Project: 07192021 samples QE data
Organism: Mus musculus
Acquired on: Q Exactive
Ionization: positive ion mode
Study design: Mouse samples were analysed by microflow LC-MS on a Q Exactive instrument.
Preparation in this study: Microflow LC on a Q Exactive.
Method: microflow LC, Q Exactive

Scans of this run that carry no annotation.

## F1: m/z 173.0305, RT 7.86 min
99.0035 9
122.0194 56
132.0038 34
150.0144 100
173.0307 3

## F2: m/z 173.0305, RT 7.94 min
99.0034 9
122.0194 55
132.0038 34
150.0144 100
173.0305 3

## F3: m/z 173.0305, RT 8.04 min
99.0035 9
122.0194 54
132.0038 34
150.0145 100
173.0305 3

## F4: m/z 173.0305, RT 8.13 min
99.0034 9
122.0194 55
132.0038 35
150.0144 100
173.0303 4

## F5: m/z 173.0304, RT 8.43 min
99.0034 9
122.0194 51
132.0038 33
150.0145 100
173.0307 4

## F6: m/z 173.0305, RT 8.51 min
99.0035 9
122.0194 50
132.0038 33
150.0145 100
173.0304 4

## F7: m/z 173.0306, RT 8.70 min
99.0035 8
122.0194 53
132.0038 31
150.0144 100
173.0305 5

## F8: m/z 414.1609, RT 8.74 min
290.0639 8
290.0961 14
292.0394 10
304.1113 12
308.0703 14
318.0943 10
326.0831 13
332.1068 100
332.1693 9
335.0942 24
350.1177 96
368.1286 19
373.1338 51
382.1086 10

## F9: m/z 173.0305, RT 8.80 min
99.0034 9
122.0194 56
132.0038 33
150.0144 100
173.0306 4

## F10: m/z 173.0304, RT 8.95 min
99.0034 8
122.0194 49
132.0038 31
150.0144 100
173.0305 5

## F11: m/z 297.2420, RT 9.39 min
57.0705 8
67.0547 7
69.0704 5
71.0860 5
81.0702 19
93.0701 6
95.0857 18
97.1014 7
107.0856 5
109.1014 12
121.1014 7
123.1168 8
279.2319 18
297.2411 100

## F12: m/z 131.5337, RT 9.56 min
87.0043 5
88.0044 100
97.0097 66
106.0149 4
111.0203 9
113.9640 3
115.9643 34
116.9720 5

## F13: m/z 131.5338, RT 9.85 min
78.9991 3
87.0042 5
88.0044 100
97.0097 70
106.0150 4
111.0204 11
113.9639 4
115.9643 38
116.9722 5

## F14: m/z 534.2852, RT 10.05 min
83.0495 3
105.0701 100
111.0440 4
119.0492 15
121.0648 4
249.1116 11
369.1714 4

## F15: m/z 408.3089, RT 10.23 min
81.0188 100
94.0265 34
108.0421 9
122.0579 6
136.0734 9
150.0892 15
164.1047 13
178.1204 15
192.1360 14
206.1512 14
221.1753 31
236.1629 14
250.1781 88
266.1733 27

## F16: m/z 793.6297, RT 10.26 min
81.0188 76
94.0265 23
108.0421 7
136.0734 10
150.0895 13
164.1053 14
178.1208 14
192.1358 13
206.1519 8
221.1757 50
236.1627 13
250.1782 100
266.1731 28
362.3044 11

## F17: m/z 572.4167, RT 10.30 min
54.0066 4
101.0601 6
106.8453 6
154.1556 5
158.2082 7
161.0582 6
179.0708 11
189.0538 7
197.0809 7
207.0656 23
225.0760 100
243.0863 15

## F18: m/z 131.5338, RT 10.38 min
78.9997 4
87.0047 11
88.0045 100
89.0070 4
97.0097 89
98.9620 3
99.0134 3
106.0156 7
111.0204 17
113.9637 7
115.9642 38
116.9723 6

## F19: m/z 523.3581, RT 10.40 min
57.9907 4
89.0599 4
95.0087 3
184.8327 4
211.0950 16
317.8462 4
381.2993 7
403.2834 5
439.5387 4
463.3034 24
523.3579 100

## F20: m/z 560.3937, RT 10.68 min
71.0863 11
81.0709 8
190.1230 10
210.7776 7
236.1297 18
254.1404 20
388.2475 13
500.3699 16
560.3940 100

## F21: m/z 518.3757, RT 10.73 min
249.0680 7
305.1309 32
361.1932 100
417.2560 43
473.3189 37

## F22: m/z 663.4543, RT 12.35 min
50.0210 4
57.0705 21
85.9965 5
265.0189 6
327.0783 40
344.9345 5
383.1414 63
422.9703 5
439.2050 69
495.2668 100
550.7179 5
551.3315 33
607.3878 19

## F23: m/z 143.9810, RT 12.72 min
56.9654 17
70.0130 18
79.0182 100
80.0162 7
88.0234 71
89.0213 5
91.0280 13
100.0328 4
120.9651 19

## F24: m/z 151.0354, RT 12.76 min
77.9989 11
87.0042 100
96.0094 13
98.0137 17
99.0140 5
100.0244 15
105.0034 6
110.0089 5
110.0202 15
112.9669 10
113.9638 56
128.0194 33
131.9744 21
146.0299 4

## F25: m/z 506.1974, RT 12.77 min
116.9723 13
191.0366 21
203.0367 12
205.0528 16
246.0913 24
247.0995 17
260.1079 34
261.1147 18
274.1230 14
302.1554 13
437.1515 27
442.1564 100
460.1665 95
465.1723 19

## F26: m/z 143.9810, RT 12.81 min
56.9653 14
70.0129 24
79.0181 100
80.0161 8
88.0233 49
89.0212 4
91.0280 12
100.0331 6
120.9650 4

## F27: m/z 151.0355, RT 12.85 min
77.9990 10
82.0141 5
87.0042 100
96.0095 14
98.0137 14
100.0245 24
105.0035 10
110.0088 7
110.0202 12
112.9668 7
113.9639 54
128.0195 57
131.9744 20
146.0301 6

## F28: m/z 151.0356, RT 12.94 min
77.9990 9
82.0141 5
87.0042 100
96.0093 10
98.0137 8
100.0245 29
105.0034 14
110.0089 9
110.0199 7
113.9639 51
118.0352 6
128.0195 77
131.9745 20
146.0299 8

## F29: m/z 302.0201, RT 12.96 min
70.0656 18
90.9480 7
112.0996 100
116.9510 10
130.9670 8
157.0063 9
162.0086 13
172.0299 12
183.9935 10
217.0271 21
237.9089 52
243.0070 12
255.9197 11
302.0202 24

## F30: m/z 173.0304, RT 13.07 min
99.0034 10
122.0194 56
132.0037 36
150.0144 100
173.0305 4

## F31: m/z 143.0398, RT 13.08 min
56.9653 9
61.0077 3
70.0129 38
79.0181 100
88.0232 20

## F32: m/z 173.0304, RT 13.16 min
99.0035 9
122.0194 53
132.0038 34
150.0144 100
173.0304 3

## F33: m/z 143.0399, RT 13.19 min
56.9653 9
70.0129 30
79.0181 100
88.0233 33
120.0237 4

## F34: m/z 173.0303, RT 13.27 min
99.0034 8
122.0194 51
132.0038 34
149.9406 3
150.0144 100

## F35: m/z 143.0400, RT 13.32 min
56.9653 10
70.0129 25
79.0181 100
88.0233 43
120.0237 8

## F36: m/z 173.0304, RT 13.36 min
99.0034 9
122.0194 54
132.0038 36
149.9408 4
150.0144 100

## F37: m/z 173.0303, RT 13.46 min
99.0034 9
122.0194 52
132.0038 35
149.9408 5
150.0144 100

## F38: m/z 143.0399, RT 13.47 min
56.9653 10
70.0129 23
79.0181 100
88.0233 52
120.0237 13

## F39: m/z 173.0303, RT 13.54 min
99.0034 9
122.0194 51
132.0038 32
149.9406 4
150.0144 100

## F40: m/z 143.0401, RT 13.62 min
56.9653 10
70.0130 21
79.0181 100
88.0233 58
97.0078 4
102.0131 4
120.0238 23

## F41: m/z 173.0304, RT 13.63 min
99.0034 9
122.0194 54
132.0037 32
149.9410 4
150.0144 100

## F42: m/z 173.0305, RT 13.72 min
99.0034 9
122.0194 56
132.0038 36
149.9407 4
150.0145 100

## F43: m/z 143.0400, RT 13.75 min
56.9654 9
70.0130 18
79.0182 100
88.0234 60
97.0079 4
97.0287 3
102.0133 4
120.0238 27

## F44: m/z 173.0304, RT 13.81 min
99.0034 8
122.0194 54
132.0038 31
149.9407 5
150.0145 100

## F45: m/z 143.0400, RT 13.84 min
56.9653 11
70.0129 20
79.0182 100
88.0233 64
97.0078 4
97.0287 3
102.0132 4
120.0238 28

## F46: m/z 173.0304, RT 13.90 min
99.0034 8
122.0194 52
132.0038 33
149.9409 4
150.0144 100

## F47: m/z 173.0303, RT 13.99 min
99.0034 10
122.0194 54
132.0037 33
149.9406 5
150.0144 100

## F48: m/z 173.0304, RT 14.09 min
99.0035 9
122.0194 55
132.0038 34
149.9406 5
150.0144 100

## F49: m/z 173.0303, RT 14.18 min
99.0034 9
122.0194 52
132.0038 31
149.9408 5
150.0144 100

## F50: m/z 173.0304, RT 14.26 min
99.0034 9
113.9637 3
122.0194 52
131.9303 3
132.0038 33
149.9408 7
150.0144 100
